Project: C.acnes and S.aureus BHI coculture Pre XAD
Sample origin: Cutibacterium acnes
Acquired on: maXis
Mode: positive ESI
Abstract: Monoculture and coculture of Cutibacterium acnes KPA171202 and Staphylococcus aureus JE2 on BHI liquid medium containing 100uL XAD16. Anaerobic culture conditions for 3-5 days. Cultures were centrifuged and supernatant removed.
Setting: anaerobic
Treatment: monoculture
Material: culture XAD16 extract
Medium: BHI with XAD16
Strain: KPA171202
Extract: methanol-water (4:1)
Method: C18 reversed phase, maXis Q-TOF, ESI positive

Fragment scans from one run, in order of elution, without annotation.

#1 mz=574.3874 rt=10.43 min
115.0772 : 28; 117.0892 : 20; 157.1223 : 113; 158.1264 : 21; 215.1635 : 55; 239.0569 : 18; 241.0685 : 18; 295.1893 : 17; 353.2309 : 26; 371.2424 : 32; 429.2739 : 21; 469.3137 : 16; 571.4116 : 15; 574.3873 : 999

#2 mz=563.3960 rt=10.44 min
157.1225 : 972; 175.1331 : 229; 215.1668 : 377; 281.2949 : 292; 282.2782 : 894; 299.3063 : 387; 309.3241 : 251; 310.3095 : 999; 327.3358 : 466; 429.2801 : 270; 560.3887 : 312; 560.5185 : 888; 561.3881 : 223; 561.5242 : 402

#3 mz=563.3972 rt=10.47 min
117.0905 : 78; 157.1228 : 349; 215.1620 : 82; 281.2949 : 104; 282.2785 : 394; 295.1944 : 70; 299.3044 : 190; 309.3298 : 72; 310.3093 : 500; 327.3408 : 167; 560.4210 : 110; 560.5192 : 999; 561.4046 : 90; 561.5190 : 300

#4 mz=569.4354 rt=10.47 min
115.0772 : 157; 118.0897 : 543; 157.1234 : 999; 215.1634 : 371; 228.1273 : 181; 273.2068 : 220; 282.2813 : 238; 283.2666 : 139; 283.2834 : 211; 284.2942 : 312; 299.3037 : 196; 311.3001 : 233; 429.2746 : 147; 487.3286 : 152

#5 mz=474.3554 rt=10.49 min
132.0985 : 37; 199.1126 : 47; 234.1187 : 37; 250.1028 : 68; 299.1013 : 40; 336.2224 : 30; 360.2141 : 57; 362.2331 : 185; 363.2348 : 45; 386.2030 : 46; 432.2038 : 144; 471.3671 : 229; 472.3709 : 124; 474.3542 : 999

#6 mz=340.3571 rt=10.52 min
97.1043 : 49; 102.0878 : 37; 109.0993 : 45; 134.0973 : 106; 156.0868 : 46; 166.1237 : 38; 181.1339 : 49; 266.1890 : 57; 267.1979 : 97; 293.1870 : 69; 294.1811 : 64; 299.1299 : 50; 338.2842 : 783; 340.3559 : 999

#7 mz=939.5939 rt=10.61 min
268.1404 : 30; 415.1794 : 67; 416.1687 : 32; 451.0066 : 28; 471.2593 : 63; 472.2504 : 55; 473.2422 : 30; 527.2968 : 46; 528.2932 : 51; 529.3078 : 40; 563.2402 : 32; 564.2320 : 38; 582.2538 : 60; 939.6000 : 999

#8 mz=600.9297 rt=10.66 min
115.0744 : 153; 117.0925 : 166; 157.1219 : 999; 159.1432 : 181; 177.1222 : 144; 215.1660 : 416; 233.1772 : 150; 255.1576 : 217; 273.2052 : 133; 371.2426 : 205; 429.2855 : 320; 473.3137 : 168; 487.3210 : 168; 527.3450 : 145

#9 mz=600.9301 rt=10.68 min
115.0776 : 157; 157.1222 : 999; 158.1288 : 108; 175.1340 : 157; 215.1636 : 316; 233.1727 : 219; 273.2026 : 81; 295.1878 : 85; 313.1984 : 83; 371.2391 : 183; 429.2765 : 189; 430.2943 : 83; 487.3228 : 144; 585.4000 : 103

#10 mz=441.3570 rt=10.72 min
113.0991 : 51; 131.0098 : 42; 167.1073 : 41; 169.0794 : 40; 170.0867 : 39; 176.0674 : 43; 184.0729 : 41; 211.1418 : 51; 238.0398 : 41; 244.1003 : 41; 310.1714 : 44; 361.0616 : 38; 439.6965 : 40; 441.3561 : 999

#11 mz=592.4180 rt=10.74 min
115.0765 : 342; 117.0924 : 234; 157.1226 : 909; 213.0782 : 524; 214.0798 : 317; 215.1659 : 284; 273.2054 : 306; 309.3230 : 234; 310.3107 : 999; 327.3349 : 583; 353.2303 : 284; 371.2426 : 361; 481.2786 : 298; 533.3800 : 431

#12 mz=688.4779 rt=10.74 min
216.1425 : 64; 244.1389 : 142; 249.1080 : 82; 251.0855 : 156; 308.1486 : 207; 309.1595 : 69; 516.3340 : 178; 576.3516 : 180; 628.4583 : 321; 629.4599 : 94; 630.4467 : 68; 685.4366 : 295; 686.4415 : 248; 688.4731 : 999

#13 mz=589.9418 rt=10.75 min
99.0802 : 124; 115.0773 : 204; 157.1234 : 630; 195.0699 : 123; 213.0790 : 779; 215.1598 : 132; 233.1763 : 175; 310.3053 : 293; 371.2375 : 175; 429.2800 : 176; 469.3123 : 120; 481.2710 : 156; 587.4550 : 265; 587.5458 : 999

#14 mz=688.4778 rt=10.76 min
213.0759 : 100; 234.1499 : 99; 308.1484 : 356; 400.2477 : 75; 516.3330 : 230; 517.3404 : 82; 572.3936 : 52; 574.3329 : 54; 576.3571 : 133; 628.4540 : 341; 629.4582 : 89; 685.4259 : 199; 686.4448 : 237; 688.4742 : 999

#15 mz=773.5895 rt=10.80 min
117.0885 : 38; 118.0832 : 38; 125.0934 : 40; 203.1361 : 37; 219.1748 : 839; 220.1794 : 105; 240.0780 : 36; 299.2647 : 71; 305.1885 : 39; 334.1573 : 51; 455.2981 : 46; 457.1752 : 35; 758.5178 : 35; 773.5873 : 999

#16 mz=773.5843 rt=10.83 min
118.0865 : 53; 219.1745 : 953; 220.1793 : 256; 221.1770 : 60; 262.1158 : 66; 265.1003 : 50; 299.0555 : 70; 305.1915 : 72; 439.3076 : 63; 509.3336 : 83; 511.3557 : 85; 716.5269 : 67; 771.5758 : 66; 773.5853 : 999

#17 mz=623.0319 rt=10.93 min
289.9420 : 79; 331.9540 : 129; 351.9584 : 108; 393.9691 : 160; 413.9752 : 128; 415.9727 : 170; 455.9887 : 186; 475.9895 : 232; 477.9866 : 391; 478.9868 : 86; 540.0032 : 988; 541.0101 : 133; 558.0156 : 377; 623.0303 : 999

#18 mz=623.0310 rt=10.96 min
289.9403 : 70; 331.9539 : 111; 351.9618 : 91; 353.9585 : 59; 393.9723 : 194; 413.9760 : 142; 415.9713 : 138; 455.9854 : 190; 475.9946 : 162; 477.9882 : 411; 540.0042 : 950; 541.0081 : 134; 558.0153 : 354; 623.0324 : 999

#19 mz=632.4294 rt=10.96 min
99.0808 : 26; 115.0744 : 30; 157.1218 : 166; 177.1166 : 31; 215.1632 : 48; 273.2087 : 47; 295.1880 : 42; 353.2399 : 26; 371.2408 : 39; 429.2791 : 30; 430.2839 : 36; 585.4029 : 37; 621.4217 : 30; 632.4287 : 999

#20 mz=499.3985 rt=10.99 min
120.0808 : 53; 151.0441 : 54; 212.1365 : 54; 236.1457 : 56; 237.0965 : 55; 239.0961 : 51; 239.1275 : 64; 295.1629 : 66; 334.2578 : 64; 386.3011 : 51; 499.3937 : 999

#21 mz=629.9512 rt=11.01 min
117.0900 : 167; 157.1212 : 999; 175.1323 : 104; 206.1386 : 173; 215.1640 : 452; 233.1740 : 175; 235.1601 : 158; 273.2064 : 93; 295.1866 : 102; 331.2464 : 157; 353.2294 : 168; 371.2416 : 164; 429.2795 : 215; 487.3233 : 106

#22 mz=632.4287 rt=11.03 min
99.0787 : 10; 115.0749 : 8; 157.1228 : 69; 158.1246 : 10; 177.1152 : 9; 206.1402 : 24; 215.1627 : 25; 273.2059 : 9; 371.2386 : 17; 429.2818 : 19; 430.2895 : 8; 487.3242 : 10; 488.3286 : 7; 632.4291 : 999

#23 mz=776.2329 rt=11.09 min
167.0550 : 177; 223.0650 : 526; 225.0428 : 199; 285.0106 : 335; 299.0620 : 813; 300.0628 : 174; 355.0697 : 999; 356.0742 : 375; 357.0680 : 268; 359.0278 : 575; 360.0283 : 189; 371.1039 : 275; 373.0802 : 178; 429.0916 : 253

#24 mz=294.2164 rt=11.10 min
125.0680 : 83; 134.1031 : 82; 137.0704 : 290; 190.1279 : 66; 193.1322 : 186; 194.1285 : 80; 221.1667 : 430; 222.1618 : 78; 237.1266 : 120; 247.1447 : 394; 248.1456 : 106; 249.1597 : 999; 250.1636 : 108; 294.2196 : 458

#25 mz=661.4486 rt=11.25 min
99.0834 : 65; 115.0764 : 80; 157.1229 : 378; 175.1372 : 53; 193.1429 : 56; 215.1634 : 89; 245.1136 : 65; 273.2001 : 99; 371.2415 : 181; 429.2726 : 78; 469.3139 : 84; 607.4000 : 63; 659.4945 : 143; 661.4504 : 999

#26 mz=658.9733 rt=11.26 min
115.0760 : 304; 118.0886 : 111; 157.1215 : 999; 158.1239 : 146; 206.1407 : 131; 215.1672 : 535; 216.1670 : 190; 235.1617 : 263; 273.2027 : 142; 331.2515 : 173; 353.2289 : 110; 371.2463 : 254; 429.2845 : 203; 487.3339 : 128

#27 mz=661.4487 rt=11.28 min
115.0752 : 18; 157.1232 : 172; 158.1239 : 27; 177.1195 : 34; 206.1389 : 41; 215.1633 : 97; 273.2062 : 22; 295.1828 : 18; 371.2372 : 22; 429.2809 : 26; 487.3183 : 21; 527.3497 : 21; 659.4893 : 43; 661.4479 : 999

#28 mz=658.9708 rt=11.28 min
99.0830 : 298; 115.0763 : 103; 117.0906 : 119; 157.1217 : 999; 158.1261 : 144; 206.1352 : 112; 215.1636 : 386; 233.1761 : 175; 273.2101 : 119; 295.1896 : 106; 353.2326 : 113; 371.2440 : 108; 429.2810 : 107; 527.3473 : 116

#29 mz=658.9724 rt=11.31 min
99.0816 : 180; 115.0752 : 94; 157.1221 : 999; 175.1337 : 183; 177.1188 : 197; 206.1403 : 124; 215.1630 : 356; 235.1619 : 97; 273.2089 : 170; 371.2378 : 135; 429.2851 : 231; 430.2848 : 96; 469.3152 : 129; 487.3187 : 108

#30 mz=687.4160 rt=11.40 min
169.1295 : 51; 224.0619 : 52; 285.0063 : 55; 356.0714 : 50; 685.4303 : 188; 687.4162 : 999

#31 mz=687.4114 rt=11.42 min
118.0910 : 49; 122.0238 : 53; 132.1073 : 58; 145.0583 : 51; 223.0607 : 52; 301.0852 : 50; 345.1356 : 64; 494.2058 : 49; 515.3654 : 55; 577.3620 : 87; 619.5411 : 75; 647.0009 : 55; 685.4247 : 227; 687.4168 : 999

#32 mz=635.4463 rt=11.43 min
253.1016 : 76; 311.2917 : 77; 368.1695 : 74; 409.1870 : 111; 411.1941 : 71; 412.1985 : 86; 521.3110 : 154; 523.3234 : 229; 524.3330 : 89; 574.4467 : 69; 580.3923 : 76; 633.3798 : 98; 633.4465 : 311; 635.4463 : 999

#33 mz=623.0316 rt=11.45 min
290.9261 : 63; 331.9527 : 175; 393.9691 : 183; 395.9619 : 77; 413.9789 : 165; 415.9724 : 158; 455.9871 : 165; 475.9866 : 147; 477.9897 : 388; 478.9810 : 76; 540.0060 : 999; 541.0100 : 101; 558.0130 : 263; 623.0315 : 994

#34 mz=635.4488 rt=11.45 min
151.1512 : 53; 283.2678 : 94; 311.1097 : 53; 355.3319 : 53; 392.1519 : 52; 417.2081 : 51; 475.1858 : 65; 476.2958 : 55; 523.3168 : 185; 524.3184 : 71; 632.3956 : 51; 632.4520 : 59; 633.4347 : 152; 635.4478 : 999

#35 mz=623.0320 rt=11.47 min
289.9429 : 85; 290.9285 : 90; 291.9394 : 84; 331.9561 : 112; 393.9757 : 262; 413.9751 : 172; 415.9720 : 103; 455.9886 : 263; 475.9925 : 198; 477.9878 : 296; 540.0082 : 999; 541.0073 : 157; 558.0155 : 343; 623.0348 : 876

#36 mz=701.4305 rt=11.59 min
165.0543 : 36; 358.1662 : 36; 515.3959 : 46; 699.4141 : 54; 699.4998 : 54; 701.4296 : 999

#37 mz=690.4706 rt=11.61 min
157.1220 : 442; 175.1389 : 79; 215.1644 : 260; 251.1817 : 58; 255.1573 : 76; 273.2104 : 82; 295.1889 : 62; 371.2423 : 73; 429.2875 : 69; 430.2875 : 69; 487.3228 : 68; 546.3751 : 54; 687.5151 : 60; 690.4719 : 999

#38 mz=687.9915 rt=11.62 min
115.0751 : 270; 157.1227 : 999; 158.1225 : 172; 175.1309 : 133; 206.1402 : 144; 215.1675 : 529; 216.1723 : 110; 233.1724 : 307; 371.2381 : 160; 429.2785 : 172; 487.3199 : 134; 563.3709 : 90; 685.4335 : 331; 686.4323 : 180

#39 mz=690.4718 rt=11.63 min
99.0824 : 36; 115.0797 : 40; 157.1211 : 211; 177.1252 : 40; 183.1429 : 32; 206.1407 : 132; 215.1636 : 124; 273.2043 : 79; 353.2270 : 33; 371.2423 : 94; 372.2428 : 32; 429.2772 : 44; 545.3566 : 35; 690.4724 : 999

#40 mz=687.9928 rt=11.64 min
99.0819 : 133; 157.1220 : 999; 158.1270 : 144; 215.1634 : 300; 233.1760 : 138; 255.1541 : 115; 273.2101 : 97; 274.2107 : 107; 331.2439 : 95; 353.2285 : 167; 371.2391 : 102; 429.2806 : 161; 685.4255 : 191; 686.4362 : 244

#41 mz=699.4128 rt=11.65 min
149.1341 : 72; 167.1783 : 99; 272.9970 : 93; 311.3168 : 87; 324.2291 : 85; 439.1428 : 72; 551.3232 : 116; 568.3367 : 68; 699.4146 : 999

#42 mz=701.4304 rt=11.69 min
115.0710 : 42; 162.0756 : 57; 204.1268 : 41; 215.1416 : 41; 242.9892 : 45; 267.1170 : 48; 283.2551 : 40; 285.0248 : 45; 340.9873 : 51; 425.1376 : 41; 478.2085 : 42; 699.4170 : 244; 701.4294 : 999

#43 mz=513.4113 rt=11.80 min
101.0740 : 33; 132.9872 : 38; 160.0471 : 35; 176.0652 : 34; 188.0711 : 37; 256.1040 : 31; 256.2646 : 58; 278.1498 : 31; 399.0624 : 32; 513.4113 : 999

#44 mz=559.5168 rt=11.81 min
120.0829 : 80; 153.0702 : 58; 199.0217 : 61; 211.1766 : 61; 269.2211 : 55; 335.1100 : 53; 413.1729 : 54; 557.4441 : 448; 559.5164 : 999

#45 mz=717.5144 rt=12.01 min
99.0870 : 139; 115.0759 : 147; 157.1234 : 999; 177.1214 : 131; 206.1389 : 289; 215.1652 : 539; 308.1078 : 149; 331.2472 : 137; 353.2251 : 188; 429.2952 : 246; 489.3434 : 154; 511.4307 : 126; 714.4982 : 192; 715.6139 : 147

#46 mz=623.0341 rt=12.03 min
274.9375 : 102; 331.9597 : 148; 351.9567 : 222; 393.9733 : 279; 413.9768 : 136; 415.9696 : 257; 455.9847 : 140; 475.9945 : 423; 477.9904 : 334; 540.0067 : 974; 541.0056 : 161; 558.0149 : 249; 621.4124 : 126; 623.0329 : 999

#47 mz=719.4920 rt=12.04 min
115.0745 : 63; 117.0883 : 93; 157.1222 : 437; 175.1424 : 60; 176.0645 : 68; 177.1159 : 59; 206.1405 : 94; 215.1681 : 100; 233.1771 : 77; 264.1783 : 98; 295.1894 : 70; 429.2851 : 70; 469.3163 : 60; 719.4965 : 999

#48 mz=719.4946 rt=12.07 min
115.0755 : 91; 157.1236 : 377; 163.0030 : 51; 177.1178 : 62; 206.1372 : 64; 215.1585 : 125; 216.1625 : 68; 331.2513 : 49; 371.2363 : 85; 429.2755 : 126; 469.3155 : 73; 717.4693 : 64; 717.5534 : 81; 719.4867 : 999

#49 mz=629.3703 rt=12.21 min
195.1420 : 61; 250.0578 : 56; 291.0456 : 64; 324.0869 : 62; 585.5416 : 121; 627.4878 : 55; 629.3718 : 999

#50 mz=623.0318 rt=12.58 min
125.9896 : 283; 245.9297 : 345; 289.9470 : 326; 290.9337 : 258; 329.1539 : 196; 352.9398 : 354; 393.9687 : 586; 413.9790 : 286; 455.9871 : 452; 476.0002 : 351; 477.9925 : 982; 540.0041 : 999; 558.0129 : 415; 623.0381 : 985

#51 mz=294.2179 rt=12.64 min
125.0714 : 366; 134.0976 : 106; 137.0706 : 267; 151.0858 : 74; 191.1156 : 78; 193.1345 : 111; 221.1651 : 433; 238.1308 : 69; 247.1455 : 315; 248.1401 : 80; 249.1582 : 999; 250.1604 : 176; 292.1956 : 84; 294.2143 : 187

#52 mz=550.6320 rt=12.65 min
139.0786 : 43; 170.0261 : 44; 210.0477 : 43; 245.1237 : 41; 271.1151 : 45; 278.0746 : 40; 298.3543 : 55; 301.2220 : 42; 314.9676 : 48; 327.0993 : 55; 345.1881 : 41; 421.2940 : 48; 507.1236 : 46; 550.6312 : 999

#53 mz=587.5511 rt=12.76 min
105.0711 : 53; 109.0790 : 65; 190.0314 : 53; 203.0379 : 73; 301.0518 : 50; 312.1158 : 57; 418.2575 : 58; 474.3127 : 117; 587.5463 : 999

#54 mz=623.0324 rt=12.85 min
187.0408 : 205; 225.9657 : 149; 238.9809 : 137; 274.1076 : 130; 309.9055 : 125; 331.9549 : 304; 393.9785 : 172; 405.2037 : 139; 475.9958 : 276; 477.9899 : 560; 540.0096 : 999; 558.0149 : 348; 559.0289 : 186; 623.0330 : 804

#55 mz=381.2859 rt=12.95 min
126.0913 : 126; 178.0829 : 119; 180.1028 : 173; 225.1632 : 186; 234.1129 : 394; 250.1454 : 137; 263.1789 : 112; 279.1685 : 216; 291.1721 : 999; 292.1743 : 120; 293.1898 : 114; 336.2299 : 551; 337.2366 : 130; 381.2872 : 683

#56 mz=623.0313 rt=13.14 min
289.9426 : 74; 331.9546 : 128; 333.9498 : 68; 351.9613 : 70; 393.9689 : 233; 413.9733 : 133; 415.9730 : 149; 455.9872 : 208; 475.9924 : 202; 477.9886 : 489; 540.0063 : 941; 541.0069 : 112; 558.0151 : 294; 623.0317 : 999

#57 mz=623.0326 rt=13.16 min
289.9416 : 67; 331.9525 : 119; 351.9608 : 107; 393.9705 : 204; 413.9753 : 116; 415.9707 : 111; 455.9886 : 189; 457.9857 : 56; 475.9935 : 221; 477.9897 : 354; 540.0055 : 987; 541.0078 : 110; 558.0159 : 339; 623.0311 : 999

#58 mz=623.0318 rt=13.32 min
289.9444 : 70; 331.9532 : 115; 351.9594 : 87; 393.9702 : 246; 413.9772 : 163; 415.9741 : 119; 455.9884 : 173; 457.9832 : 60; 475.9928 : 224; 477.9896 : 398; 540.0064 : 999; 541.0095 : 129; 558.0172 : 349; 623.0321 : 935

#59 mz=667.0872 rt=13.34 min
197.0951 : 71; 245.1238 : 78; 258.9257 : 65; 326.1738 : 69; 356.8324 : 67; 415.9696 : 72; 417.3305 : 74; 426.3248 : 85; 530.8271 : 69; 540.0284 : 102; 558.0218 : 151; 602.0240 : 86; 622.0273 : 999; 623.0344 : 196

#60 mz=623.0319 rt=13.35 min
289.9442 : 67; 331.9551 : 134; 351.9620 : 95; 393.9705 : 212; 413.9781 : 162; 415.9730 : 113; 455.9887 : 183; 457.9825 : 64; 475.9953 : 218; 477.9907 : 375; 540.0070 : 999; 541.0090 : 98; 558.0175 : 333; 623.0327 : 934

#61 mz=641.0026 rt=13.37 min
133.9713 : 219; 168.0029 : 265; 211.1470 : 257; 213.1537 : 219; 354.0929 : 219; 423.3988 : 273; 447.0939 : 217; 464.3294 : 217; 495.8271 : 225; 542.2157 : 314; 575.9250 : 252; 602.0188 : 999; 622.0400 : 352; 623.0308 : 344

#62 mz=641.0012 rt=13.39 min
230.1129 : 189; 244.1281 : 155; 262.1127 : 128; 302.0084 : 145; 314.1852 : 119; 330.0041 : 119; 410.1767 : 133; 440.8881 : 122; 506.2155 : 139; 518.8489 : 164; 525.4612 : 128; 583.6823 : 156; 602.0226 : 999; 622.0287 : 501

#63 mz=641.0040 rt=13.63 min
143.0819 : 284; 197.0480 : 377; 284.0927 : 280; 382.9590 : 338; 450.5244 : 276; 464.9229 : 272; 602.0247 : 999; 622.0447 : 377

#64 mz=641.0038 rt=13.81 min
112.0679 : 115; 140.0739 : 118; 152.0583 : 191; 227.1042 : 110; 308.9561 : 102; 392.9111 : 105; 501.4841 : 111; 602.0213 : 999; 603.0348 : 184; 611.2870 : 108; 620.3481 : 102; 641.0081 : 153

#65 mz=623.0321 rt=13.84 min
289.9439 : 65; 331.9545 : 122; 351.9593 : 77; 393.9717 : 230; 413.9773 : 152; 415.9731 : 134; 455.9883 : 214; 457.9849 : 69; 475.9938 : 226; 477.9905 : 404; 540.0074 : 999; 541.0073 : 101; 558.0176 : 340; 623.0317 : 943

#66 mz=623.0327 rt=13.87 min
289.9429 : 65; 331.9539 : 126; 351.9590 : 90; 393.9706 : 224; 413.9771 : 158; 415.9715 : 153; 455.9872 : 209; 457.9820 : 73; 475.9941 : 230; 477.9893 : 409; 540.0050 : 999; 541.0089 : 105; 558.0165 : 366; 623.0317 : 950

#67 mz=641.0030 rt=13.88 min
164.9292 : 287; 167.0824 : 251; 241.1173 : 320; 244.1344 : 219; 296.0175 : 278; 358.0016 : 222; 439.1099 : 441; 566.3777 : 222; 582.0139 : 392; 602.0167 : 999; 603.0284 : 598; 604.0513 : 297; 622.0427 : 447; 637.9506 : 284
